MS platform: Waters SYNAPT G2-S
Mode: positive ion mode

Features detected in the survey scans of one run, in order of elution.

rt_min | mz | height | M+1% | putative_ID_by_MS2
0.71 | 158.9643 | 2.6e4 | - |
0.77 | 203.0529 | 3.4e5 | 6 |
0.77 | 118.0868 | 2.2e4 | - |
0.77 | 365.1051 | 1.2e4 | 12 |
0.77 | 144.1024 | 8.7e3 | - |
0.85 | 158.1180 | 6.7e3 | - |
0.90 | 153.0663 | 6.2e3 | - |
0.90 | 160.0760 | 3.4e3 | - |
0.98 | 233.9823 | 4.2e3 | 7 |
0.98 | 215.9717 | 3.9e3 | 7 |
1.04 | 190.9331 | 5.7e3 | - |
1.10 | 195.9125 | 4.9e3 | - |
1.23 | 261.1311 | 9.0e4 | 10 |
1.23 | 188.0711 | 5.1e3 | 12 |
1.23 | 155.0031 | 4.3e3 | 16 |
1.31 | 141.9591 | 8.3e3 | 9 |
1.31 | 191.9413 | 6.1e3 | - |
1.31 | 114.9843 | 4.1e3 | 8 |
1.37 | 209.9644 | 3.6e3 | - |
1.45 | 287.9415 | 2.9e3 | 21 |
1.64 | 113.9640 | 1.2e4 | - |
1.92 | 120.0811 | 1.6e4 | 9 | C8H10N+
1.92 | 173.0787 | 4.0e3 | - |
1.97 | 189.0437 | 2.8e3 | - |
2.03 | 217.1049 | 8.3e3 | - |
2.11 | 188.0708 | 1.5e4 | - |
2.11 | 146.0603 | 8.4e3 | - |
2.11 | 118.0654 | 2.8e3 | - |
2.11 | 157.0836 | 2.8e3 | - |
2.17 | 393.2088 | 1.6e5 | 16 |
2.17 | 305.1570 | 1.1e5 | - |
2.17 | 371.2273 | 1.0e4 | - |
2.17 | 409.1821 | 4.6e3 | - |
2.17 | 225.1099 | 3.7e3 | - |
2.17 | 283.1748 | 3.2e3 | - |
2.17 | 319.1721 | 2.8e3 | - |
2.25 | 349.1830 | 1.6e5 | 14 |
2.25 | 327.2015 | 8.4e3 | - |
2.25 | 133.0863 | 4.5e3 | - |
2.25 | 177.1123 | 2.9e3 | - |
